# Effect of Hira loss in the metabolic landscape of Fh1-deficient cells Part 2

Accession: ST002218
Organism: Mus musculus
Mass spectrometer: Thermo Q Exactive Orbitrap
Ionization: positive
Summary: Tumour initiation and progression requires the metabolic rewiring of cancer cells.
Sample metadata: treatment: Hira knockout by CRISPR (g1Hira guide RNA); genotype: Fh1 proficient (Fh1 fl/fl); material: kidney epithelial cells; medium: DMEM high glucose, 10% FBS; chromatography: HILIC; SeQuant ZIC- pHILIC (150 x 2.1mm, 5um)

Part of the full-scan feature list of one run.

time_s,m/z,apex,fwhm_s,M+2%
160,263.139,6.1e5,4,-
160,188.092,5.6e5,4,-
160,257.149,5.6e5,75,-
160,161.092,5.3e5,5,-
160,170.117,5.0e5,6,-
160,247.166,4.8e5,5,-
160,314.180,4.7e5,6,-
160,242.118,4.6e5,4,-
160,237.123,4.2e5,5,-
160,280.166,3.9e5,4,-
160,399.213,3.9e5,8,-
160,262.143,3.9e5,4,-
160,187.108,3.8e5,5,-
160,286.310,3.8e5,5,-
160,183.102,3.8e5,5,-
160,116.071,3.6e5,8,-
160,124.052,3.6e5,8,-
160,225.123,3.4e5,4,-
160,232.118,3.3e5,5,-
160,165.114,3.3e5,5,-
160,180.102,3.3e5,5,-
160,380.173,3.2e5,5,-
160,210.112,2.9e5,4,-
160,491.174,2.8e5,5,-
160,172.097,2.5e5,24,-
160,209.128,2.4e5,9,-
160,170.129,2.3e5,8,-
160,142.123,2.2e5,6,-
160,102.055,2.1e5,8,-
160,125.071,2.1e5,6,-
160,186.222,2.1e5,6,-
160,268.154,2.0e5,6,-
160,657.233,2.0e5,6,-
160,111.055,1.9e5,66,-
160,188.128,1.8e5,4,-
160,314.342,1.6e5,6,-
160,226.107,1.6e5,5,-
160,129.102,1.6e5,9,-
160,264.124,1.5e5,40,-
160,240.136,1.5e5,6,-
160,150.038,1.4e5,11,-
160,227.139,1.4e5,11,-
160,156.102,1.3e5,23,-
160,94.065,1.2e5,18,-
160,87.044,1.1e5,11,-
160,128.107,1.1e5,15,-
160,286.201,9.6e4,49,-
160,112.076,9.6e4,15,-
161,215.139,1.1e6,6,-
161,100.022,9.7e5,5,-
161,196.064,8.8e5,4,-
161,114.066,5.9e5,91,-
161,219.134,4.8e5,6,-
161,139.050,4.3e5,9,-
161,342.202,3.8e5,39,-
161,121.040,3.6e5,4,-
161,380.256,3.4e5,4,-
161,158.081,3.3e5,43,-
161,124.100,2.8e5,8,-
161,140.082,2.4e5,9,-
161,505.221,2.3e5,5,-
161,157.097,2.0e5,44,-
161,198.112,1.8e5,8,-
161,272.186,1.7e5,8,-
161,294.144,1.4e5,6,-
161,244.118,1.2e5,25,-
162,168.066,6.5e5,5,-
162,150.055,4.3e5,6,-
162,254.160,3.8e5,6,-
162,369.351,1.6e5,23,-
162,247.111,1.2e5,5,-
163,150.112,9.5e5,6,-
163,79.021,8.5e5,139,-
163,171.078,6.0e5,5,-
163,124.076,5.1e5,5,-
163,81.045,3.7e5,91,-
163,90.091,3.7e5,35,-
163,82.053,2.8e5,44,-
163,112.087,2.8e5,18,-
163,120.065,2.5e5,83,-
163,203.103,2.4e5,6,-
163,163.054,1.4e5,54,-
163,229.061,1.3e5,8,-
163,138.055,1.2e5,8,-
165,88.076,8.2e5,10,-
165,143.081,1.3e5,10,-
166,402.357,1.1e5,14,-
166,115.095,9.4e4,6,-
167,95.060,2.8e5,57,-
167,100.112,2.6e5,55,-
167,99.055,1.8e5,64,-
167,128.071,1.7e5,46,-
169,137.046,1.5e5,8,-
170,160.097,1.9e5,49,-
170,377.145,1.8e5,11,-
170,203.223,1.3e5,18,-
170,164.092,1.1e5,6,-
170,173.081,9.3e4,11,-
171,212.084,3.3e5,24,-
171,157.170,2.8e5,58,-
171,486.281,1.5e5,42,-
171,309.326,1.4e5,23,-
172,146.165,8.9e5,27,-
172,212.104,2.4e5,43,-
172,245.113,2.3e5,9,-
172,212.109,1.1e5,9,-
172,212.011,1.1e5,14,-
172,610.184,1.0e5,100,-
172,506.296,1.0e5,14,-
175,208.118,2.0e5,11,-
175,151.061,1.7e5,9,-
175,283.103,1.1e5,9,-
176,129.139,1.2e5,27,-
176,275.258,1.0e5,55,-
176,247.227,1.0e5,11,-
177,120.081,9.8e5,15,-
179,184.097,3.7e5,11,-
179,323.181,2.4e5,10,-
180,202.107,1.1e6,11,-
180,453.188,8.7e5,11,-
180,98.984,5.8e5,19,-
180,461.210,4.6e5,8,-
180,221.115,2.1e5,10,-
180,258.074,2.0e5,10,-
180,175.108,1.2e5,14,-
180,390.223,1.1e5,9,-
180,264.082,1.0e5,8,-
181,191.048,1.2e5,11,-
182,212.081,1.4e5,19,-
182,125.107,1.1e5,53,-
184,281.295,2.0e5,34,-
184,167.107,9.8e4,38,-
184,327.141,9.4e4,23,-
184,305.124,9.4e4,11,-
186,268.104,6.0e5,13,-
186,90.055,1.9e5,15,-
187,132.066,3.4e5,14,-
187,251.077,2.7e5,11,-
187,137.046,2.0e5,10,-
187,162.112,1.2e5,15,-
187,128.953,1.0e5,28,-
189,164.092,1.4e5,14,-
190,162.076,3.0e5,29,-
190,182.056,1.1e5,11,-
191,258.108,1.7e5,11,-
191,197.128,1.3e5,16,-
191,180.077,1.2e5,13,-
191,425.214,1.2e5,42,-
193,86.060,7.2e5,48,-
193,315.158,6.1e5,42,-
193,146.081,5.9e5,13,-
193,98.984,5.7e5,20,-
193,171.076,5.2e5,15,-
193,112.051,2.6e5,13,-
193,138.066,2.2e5,31,-
193,165.076,2.1e5,10,-
193,409.175,1.6e5,11,-
193,182.102,1.3e5,11,-
193,212.179,1.1e5,38,-
193,164.136,1.0e5,30,-
193,212.033,9.4e4,40,-
194,176.092,1.6e5,19,-
194,136.055,9.3e4,6,-
195,212.009,1.1e5,20,-
195,277.199,1.0e5,34,-
196,141.113,4.3e5,20,-
196,215.139,3.6e5,13,-
198,347.149,7.0e5,10,-
198,137.059,3.9e5,10,-
198,114.055,2.8e5,38,-
198,126.066,1.5e5,16,-
198,174.132,1.4e5,21,-
198,106.086,1.3e5,16,-
198,177.088,1.0e5,9,-
199,115.075,1.1e5,49,-
199,212.073,1.1e5,15,-
199,246.144,1.1e5,24,-
200,138.055,1.1e5,10,-
201,114.055,6.0e5,5,-
203,241.154,8.1e5,258,-
204,136.048,5.4e5,6,-
204,114.033,1.5e5,11,-
204,114.059,1.2e5,13,-
205,98.984,6.0e5,10,-
205,114.070,4.1e5,13,-
205,352.198,3.3e5,11,-
205,115.087,1.7e5,9,-
205,442.064,1.5e5,9,-
205,146.118,1.3e5,14,-
205,86.071,1.3e5,11,-
206,115.063,7.6e5,11,-
206,229.155,2.1e5,16,-
206,496.276,1.3e5,10,-
206,129.066,1.2e5,28,-
208,307.143,2.5e5,11,-
208,440.067,1.2e5,9,-
208,347.136,1.1e5,10,-
208,155.093,9.5e4,10,-
209,144.102,9.5e4,31,-
210,166.073,6.1e5,14,-
